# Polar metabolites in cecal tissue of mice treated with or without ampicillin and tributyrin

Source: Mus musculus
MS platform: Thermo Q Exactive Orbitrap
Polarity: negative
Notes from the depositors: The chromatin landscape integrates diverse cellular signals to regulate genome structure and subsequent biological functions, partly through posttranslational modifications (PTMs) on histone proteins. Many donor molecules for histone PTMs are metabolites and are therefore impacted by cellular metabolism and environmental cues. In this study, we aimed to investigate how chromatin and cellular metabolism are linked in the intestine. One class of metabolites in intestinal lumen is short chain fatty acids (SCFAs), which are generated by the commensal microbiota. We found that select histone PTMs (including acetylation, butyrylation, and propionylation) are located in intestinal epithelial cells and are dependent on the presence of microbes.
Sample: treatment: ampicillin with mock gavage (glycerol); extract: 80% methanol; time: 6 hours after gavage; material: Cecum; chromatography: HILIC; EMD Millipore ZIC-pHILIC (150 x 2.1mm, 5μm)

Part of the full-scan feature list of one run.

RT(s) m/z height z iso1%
127 529.463 5.8e5 1 38
129 403.306 2.5e7 1 23
129 303.233 7.7e6 1 21
129 327.233 4.1e6 1 23
129 420.250 3.0e6 1 21
129 374.245 2.9e6 - -
129 269.122 1.4e6 1 10
129 116.929 7.1e5 - -
129 329.249 6.3e5 1 29
129 281.143 6.0e5 - -
129 362.237 5.4e5 1 20
129 255.106 5.4e5 - -
129 747.518 5.0e7 - -
129 461.268 1.0e7 1 22
129 463.284 9.1e6 - -
129 745.503 8.4e6 - -
129 771.518 4.3e6 - -
129 641.573 3.2e6 1 43
129 485.267 3.0e6 1 32
129 687.579 2.7e6 1 42
129 639.557 1.5e6 1 38
129 797.534 1.5e6 - -
129 761.533 1.5e6 1 53
129 798.542 1.2e6 1 48
129 715.610 1.1e6 1 38
129 438.271 1.1e6 1 26
129 483.252 9.8e5 1 30
129 658.517 9.6e5 1 38
129 487.284 7.8e5 1 29
129 601.412 7.4e5 1 31
129 447.288 6.8e5 1 22
129 719.490 6.8e5 - -
129 733.502 5.2e5 - -
129 743.484 4.9e5 - -
130 283.264 4.6e7 1 19
130 281.249 1.1e7 1 20
130 61.988 1.3e6 - -
130 305.249 9.4e5 - -
130 329.270 8.1e5 1 23
130 269.249 6.4e5 1 15
130 393.278 5.7e5 - -
130 365.247 5.2e5 1 22
131 613.542 9.5e6 1 42
131 459.203 5.8e6 1 28
131 528.273 3.5e6 1 30
131 605.406 3.3e6 1 40
131 695.565 2.6e6 1 41
131 659.547 2.6e6 1 48
131 611.526 2.3e6 1 51
131 667.533 2.1e6 1 35
131 609.510 1.4e6 1 40
131 723.594 1.2e6 - -
131 630.486 1.1e6 1 51
131 552.274 1.0e6 1 32
131 637.542 8.4e5 1 49
131 671.466 8.2e5 1 33
131 694.568 6.7e5 - -
131 447.333 5.3e5 1 38
131 656.501 5.3e5 - -
131 633.510 4.9e5 - -
132 255.233 8.8e7 1 17
132 375.275 4.9e7 1 22
132 279.233 1.1e7 1 19
132 297.243 1.1e6 1 18
132 236.096 9.2e5 1 14
132 301.217 5.9e5 1 22
132 748.527 4.9e7 1 45
132 746.513 3.5e7 - -
132 772.529 1.8e7 1 68
132 774.544 1.5e7 1 53
132 585.510 9.1e6 1 37
132 776.558 6.3e6 1 36
132 788.523 6.2e6 1 51
132 770.513 4.6e6 - -
132 778.576 3.0e6 1 42
132 506.289 2.6e6 1 20
132 736.524 1.6e6 1 48
132 449.313 1.0e6 1 27
132 504.273 9.3e5 - -
132 760.529 8.8e5 - -
132 866.555 7.6e5 1 45
132 868.571 7.4e5 1 54
132 666.536 5.3e5 - -
132 718.482 5.0e5 - -
134 253.217 2.1e6 1 18
134 239.060 2.1e6 - -
134 347.244 9.1e5 1 19
134 277.217 6.4e5 1 20
134 722.513 3.8e7 1 45
134 750.544 2.7e7 1 44
134 766.539 2.0e7 1 47
134 764.524 1.3e7 1 47
134 720.498 1.0e7 1 43
134 762.508 8.6e6 1 46
134 790.539 7.9e6 1 51
134 726.545 6.2e6 1 43
134 698.514 3.9e6 1 38
134 744.499 1.8e6 - -
134 794.571 1.5e6 1 64
134 786.509 1.3e6 1 48
134 734.512 9.2e5 1 39
134 708.499 6.4e5 1 41
136 301.238 1.2e6 1 17
136 241.217 6.4e5 1 19
136 742.540 8.7e6 1 45
136 738.508 7.3e6 1 44
136 740.524 7.0e6 1 51
136 700.529 5.9e6 1 41
136 854.592 5.1e6 1 51
136 714.509 3.2e6 1 40
136 850.561 2.7e6 1 56
136 447.134 2.1e6 1 21
136 736.492 2.0e6 1 49
136 716.524 1.6e6 1 44
136 712.493 8.0e5 1 29
136 760.493 6.9e5 - -
136 672.498 6.8e5 1 32
136 696.498 5.3e5 - -
136 694.482 5.1e5 - -
137 227.202 2.7e6 1 14
137 223.028 6.3e5 - -
138 826.561 9.5e6 1 46
138 830.592 7.6e6 1 43
138 828.576 7.0e6 1 50
138 852.576 3.4e6 1 45
138 842.556 2.4e6 1 49
138 824.546 1.7e6 1 53
138 846.587 1.5e6 - -
138 870.588 1.1e6 1 63
138 833.609 7.0e5 - -
139 844.571 1.6e6 1 53
139 801.549 1.1e6 - -
139 810.565 5.3e5 1 51
141 295.228 1.7e6 1 17
141 293.176 6.9e5 1 17
141 193.090 6.3e5 - -
141 802.561 1.7e7 1 51
141 804.576 1.0e7 1 44
141 555.273 4.4e6 1 31
141 818.556 4.4e6 1 47
141 776.545 2.8e6 1 44
141 847.591 8.1e5 - -
143 239.165 5.4e5 1 19
143 820.570 2.3e6 1 44
143 800.545 2.1e6 - -
143 621.401 8.5e5 1 41
143 509.289 8.2e5 1 28
145 199.170 1.8e6 1 12
145 207.051 6.0e5 - -
145 185.155 5.1e5 1 11
145 507.273 9.1e5 1 29
145 816.541 5.9e5 - -
146 311.223 1.1e6 1 18
147 483.273 7.8e5 1 26
148 834.528 1.0e7 1 68
148 857.519 7.7e6 1 50
148 838.561 1.7e6 1 53
148 855.504 1.6e6 1 54
150 171.139 5.7e6 1 10
150 810.530 5.2e6 1 52
150 861.550 5.2e6 1 48
150 859.533 4.6e6 1 52
152 833.519 7.7e6 - -
152 808.513 6.5e5 - -
152 831.504 6.4e5 1 79
152 784.514 5.7e5 - -
152 807.503 5.7e5 - -
154 106.041 1.2e7 1 5
154 83.025 2.2e6 - -
154 107.036 1.4e6 - -
154 110.036 8.1e5 - -
154 145.052 6.9e5 - -
154 132.057 6.8e5 1 8
154 91.030 6.3e5 - -
154 92.026 6.0e5 - -
154 120.057 5.0e5 - -
154 788.546 8.2e6 1 46
154 786.530 4.3e6 1 45
156 760.514 8.1e5 1 45
159 157.123 5.7e6 1 10
163 151.040 9.6e5 1 9
163 270.117 8.2e5 1 16
163 747.566 5.9e6 1 45
163 763.561 2.2e6 1 45
163 745.556 8.3e5 1 41
165 616.471 5.4e5 1 35
166 106.041 1.0e7 - -
166 107.036 8.6e5 - -
166 577.375 6.1e5 1 46
166 439.187 5.3e5 1 29
168 143.108 7.2e6 1 9
168 121.030 1.0e6 1 8
168 258.117 5.6e5 - -
168 579.390 5.2e6 1 35
168 496.274 6.9e5 1 28
170 164.021 6.5e5 - -
170 568.362 3.8e7 1 31
170 564.331 1.2e7 1 30
170 566.347 9.7e6 1 31
170 584.357 8.6e6 1 32
170 524.278 8.1e6 1 31
170 512.269 4.3e6 1 22
170 498.290 3.6e6 1 32
170 554.315 3.1e6 1 33
170 580.326 2.6e6 1 34
170 588.331 2.5e6 1 35
170 582.342 2.1e6 1 28
170 528.310 1.9e6 1 31
170 554.347 1.7e6 1 36
170 508.341 1.4e6 1 25
170 612.331 1.0e6 1 41
170 504.310 7.2e5 1 20
170 570.310 6.9e5 1 39
170 492.346 6.4e5 1 27
170 604.326 5.9e5 1 38
170 506.325 5.7e5 1 45
170 590.347 5.2e5 1 40
171 115.077 1.6e7 1 7
171 348.102 3.1e6 1 19
171 248.080 3.1e6 2 24
171 188.039 2.3e6 1 8
171 129.056 2.1e6 1 7
171 237.124 2.0e6 1 11
171 129.092 1.9e6 - -
171 242.176 1.8e6 1 13
171 145.087 1.2e6 - -
171 112.986 1.0e6 - -
171 171.103 8.8e5 - -
171 207.060 8.6e5 1 9
171 216.070 6.9e5 1 11
171 138.020 6.2e5 - -
171 202.109 6.0e5 - -
171 241.072 5.6e5 2 22
171 225.017 5.4e5 - -
172 540.331 8.2e7 1 28
172 514.284 8.0e7 1 29
172 500.279 2.0e7 1 27
172 556.326 1.7e7 1 30
172 478.294 1.2e7 1 26
172 480.310 1.1e7 1 25
172 452.278 6.5e6 1 26
172 595.289 5.5e6 1 28
172 476.278 5.2e6 1 27
172 464.315 3.8e6 1 40
172 619.289 3.7e6 1 38
172 597.305 3.5e6 1 28
172 498.263 3.5e6 1 28
172 599.321 2.6e6 1 28
172 462.299 2.5e6 1 29
172 530.279 2.0e6 1 24
172 522.284 1.7e6 1 31
172 571.289 1.5e6 1 27
172 538.315 1.4e6 1 33
172 621.305 1.1e6 1 36
172 483.116 9.7e5 1 26
172 450.263 9.7e5 1 28
172 795.454 9.7e5 1 52
172 494.326 9.7e5 1 34
172 643.289 9.5e5 1 27
172 552.312 8.8e5 - -
172 544.307 8.5e5 1 24
172 502.294 7.8e5 1 37
172 554.284 7.7e5 1 24
172 528.264 7.6e5 - -
172 512.298 7.2e5 - -
172 526.315 6.8e5 1 43
172 438.300 6.6e5 1 47
172 631.386 6.2e5 - -
172 617.274 6.2e5 1 24
172 553.307 6.0e5 - -
172 526.351 6.0e5 1 43
172 570.342 5.3e5 1 37
173 149.001 7.5e5 - -
174 524.299 2.6e6 1 26
174 466.330 6.4e5 1 33
197 75.009 1.4e7 - -
213 165.078 7.6e5 - -
219 349.002 5.8e6 1 16
224 106.041 1.7e7 1 6
224 107.036 2.5e6 1 4
224 109.041 1.3e6 1 6
224 110.036 1.1e6 1 5
224 145.052 1.0e6 1 8
224 132.057 9.3e5 1 6
224 92.026 8.6e5 - -
224 91.030 8.2e5 1 5
224 65.014 7.0e5 - -
224 121.052 6.5e5 - -
224 120.057 5.8e5 - -
224 133.052 5.4e5 - -
233 98.949 3.5e6 - -
233 100.946 1.2e6 - -
241 112.986 2.0e6 1 2
254 857.519 2.7e6 1 51
255 333.007 7.4e6 1 17
259 188.039 6.8e6 1 9
259 182.046 6.4e5 1 11
259 859.533 1.9e6 1 46
259 862.554 1.2e6 - -
259 855.503 6.1e5 1 53
263 863.561 5.6e5 - -
265 861.550 2.4e6 - -
266 116.907 1.7e6 1 2
267 833.519 3.5e6 - -
268 120.901 5.1e5 - -
268 185.028 5.1e5 1 9
272 834.528 4.5e6 1 75
274 810.530 2.8e6 1 49
274 838.561 9.5e5 1 52
275 180.034 1.1e6 1 6
283 207.012 5.0e6 1 10
283 787.533 1.3e6 - -
285 106.041 1.5e7 1 5
285 83.025 3.4e6 1 3
285 129.056 2.7e6 1 8
285 107.036 2.1e6 1 4
285 82.041 1.2e6 - -
285 65.014 9.8e5 - -
285 199.007 9.0e5 1 9
285 92.026 8.1e5 - -
285 145.052 7.7e5 1 7
285 91.030 5.6e5 1 6
285 121.052 5.5e5 - -
285 66.010 5.4e5 - -
285 68.014 5.3e5 - -
285 133.052 5.2e5 - -
287 584.357 6.7e6 1 29
287 498.290 4.3e6 1 30
287 579.391 3.8e6 1 36
287 582.342 1.6e6 1 30
287 483.116 6.8e5 1 19
287 496.274 6.0e5 1 32
287 577.375 5.1e5 1 36
288 115.077 7.8e6 1 6
288 174.023 1.9e6 1 6
288 137.024 1.8e6 1 7
288 556.326 1.6e7 1 26
288 568.362 1.3e7 1 32
288 564.331 4.9e6 1 29
288 554.316 4.2e6 1 32
288 566.347 3.6e6 1 29
288 512.269 3.5e6 1 30
288 580.326 1.9e6 1 29
288 554.346 7.7e5 1 30
288 588.331 7.5e5 1 39
288 494.326 7.4e5 1 29
288 531.300 5.1e5 1 42
290 183.066 2.4e6 1 9
290 207.060 2.1e6 1 10
290 237.125 1.6e6 1 13
290 242.176 1.5e6 1 14
290 216.070 1.1e6 1 12
290 187.061 9.8e5 1 8
290 255.088 9.3e5 2 30
290 121.041 8.8e5 - -
290 304.113 8.1e5 1 15
290 131.071 7.8e5 - -
290 171.012 7.5e5 - -
290 181.992 6.6e5 - -
290 279.614 5.0e5 2 36
290 540.331 3.9e7 1 28
290 500.279 1.8e7 1 28
290 524.278 6.2e6 1 32
290 462.299 2.3e6 1 28
290 528.310 1.5e6 1 33
290 526.294 1.1e6 1 27
290 570.311 8.1e5 1 44
290 538.315 6.8e5 1 30
290 510.253 6.5e5 1 31
290 502.294 6.4e5 1 32
290 843.436 5.1e5 1 40
292 248.080 7.1e6 2 25
292 129.019 2.6e6 1 6
292 348.102 2.5e6 1 16
292 219.015 2.3e6 - -
292 115.040 8.2e5 - -
292 111.009 7.1e5 - -
292 364.997 6.4e5 1 16
292 241.072 5.8e5 2 21
292 99.009 5.6e5 - -
292 149.061 5.5e5 - -
292 249.078 5.2e5 2 31
292 137.028 5.0e5 1 12
292 514.284 7.5e7 1 29
292 478.294 1.2e7 1 25
292 480.310 8.2e6 1 27
292 452.279 7.0e6 1 22
292 476.278 5.4e6 1 25
292 464.315 3.7e6 1 29
292 498.263 3.3e6 1 28
292 497.168 1.4e6 1 25
292 450.263 1.3e6 1 23
292 449.328 6.2e5 1 30
293 101.061 1.8e6 1 5
293 134.047 1.0e6 1 6
293 438.300 8.7e5 1 38
294 788.545 6.2e6 1 47
294 786.530 2.9e6 - -
294 466.331 6.5e5 1 30
294 760.514 6.2e5 1 45
